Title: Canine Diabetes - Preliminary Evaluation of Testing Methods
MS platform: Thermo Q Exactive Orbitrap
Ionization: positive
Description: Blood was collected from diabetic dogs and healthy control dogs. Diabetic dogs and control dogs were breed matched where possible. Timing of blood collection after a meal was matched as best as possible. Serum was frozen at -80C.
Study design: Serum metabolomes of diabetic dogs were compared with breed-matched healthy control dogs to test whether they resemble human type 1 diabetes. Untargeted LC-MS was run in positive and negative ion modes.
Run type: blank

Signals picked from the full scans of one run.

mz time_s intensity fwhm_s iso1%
90.0086 521 1.1e5 15 -
91.5045 521 9.2e4 4 -
212.1177 521 3.5e5 3 13
79.0178 521 3.2e5 2 -
164.5582 521 1.3e5 2 -
139.0517 521 3.9e5 2 -
212.1404 521 1.7e5 2 -
154.9899 521 4.9e5 275 -
91.5237 521 1.7e5 4 -
88.5090 521 9.5e4 4 -
90.5067 522 2.0e5 2 -
201.0957 522 1.8e5 2 -
77.9985 522 1.7e5 5 -
130.5215 522 9.1e4 1 -
221.6087 522 3.9e5 2 24
95.0438 522 2.5e5 6 -
83.5168 522 2.2e5 2 -
385.2190 522 1.0e5 3 13
130.5333 522 9.1e4 1 -
111.5367 523 4.8e5 260 -
91.5044 523 8.0e4 1 -
90.0084 523 9.7e4 1 -
185.0230 523 4.1e5 269 -
79.0178 523 3.1e5 2 -
90.5484 524 1.0e5 6 -
95.0438 524 2.6e5 1 -
167.1063 524 7.0e4 6 -
90.5067 524 2.0e5 4 -
238.1138 525 8.2e4 3 -
79.0178 525 3.3e5 1 -
147.0436 525 6.5e4 5 -
90.0086 525 8.4e4 4 -
130.5620 526 2.3e5 3 -
130.0860 526 1.4e5 4 -
88.5090 526 1.1e5 4 -
150.0559 526 7.4e4 3 -
208.1902 526 2.6e5 4 10
95.0438 526 2.5e5 8 -
142.5715 526 1.2e5 3 -
101.0961 526 8.9e4 3 -
89.0597 526 3.3e5 4 -
102.0066 526 2.9e5 22 -
121.5566 526 1.8e5 3 -
194.1747 526 1.5e5 4 -
167.5571 526 8.4e4 5 -
77.9985 527 1.5e5 3 -
73.5316 527 1.4e5 2 -
217.1331 527 9.8e4 3 -
247.0844 527 9.1e4 4 -
145.1221 527 6.6e4 4 -
142.1224 527 1.8e5 3 -
79.0178 527 3.2e5 2 -
91.5237 527 1.6e5 76 -
83.5169 528 2.3e5 5 -
88.5090 528 9.0e4 2 -
102.0608 528 3.1e5 13 -
73.5316 528 1.7e5 2 -
140.0542 528 1.5e5 17 -
82.0191 528 1.4e5 5 -
91.5045 528 1.0e5 3 -
90.5064 529 2.0e5 2 -
95.0446 529 2.2e5 1 -
102.0068 529 2.9e5 7 -
123.0452 530 7.1e4 11 -
79.0178 530 2.9e5 1 -
101.9250 530 1.2e5 3 -
197.1147 530 1.0e5 5 -
175.1327 530 7.8e4 4 -
102.1413 531 1.3e5 5 -
82.5184 531 8.6e4 7 -
126.0049 531 7.7e4 72 -
179.0633 532 2.0e5 3 6
91.5045 532 8.9e4 3 -
88.5090 532 8.6e4 2 -
249.2426 532 7.3e4 1 -
171.5645 533 1.4e5 2 16
245.1377 533 2.3e5 2 15
79.0178 533 3.1e5 2 -
77.9985 533 1.6e5 4 -
73.5316 534 1.4e5 4 -
90.5497 534 9.3e4 7 -
79.0178 534 2.6e5 2 -
234.1329 535 1.2e5 3 -
169.0569 535 8.4e4 3 -
217.1065 535 3.8e5 3 14
91.5045 535 8.0e4 1 -
345.2264 535 1.2e5 2 -
201.0956 535 1.1e5 2 23
363.2368 535 2.0e5 2 24
221.6086 535 1.1e5 2 22
271.1147 535 7.0e4 3 -
83.5169 536 2.5e5 9 -
103.5316 536 1.2e5 7 -
195.1739 536 1.1e5 2 -
95.0438 536 2.7e5 3 -
253.1767 536 2.5e5 2 13
90.5068 536 2.1e5 13 -
90.0086 536 1.1e5 21 -
177.1634 536 1.0e5 2 -
331.2082 536 2.4e5 5 17
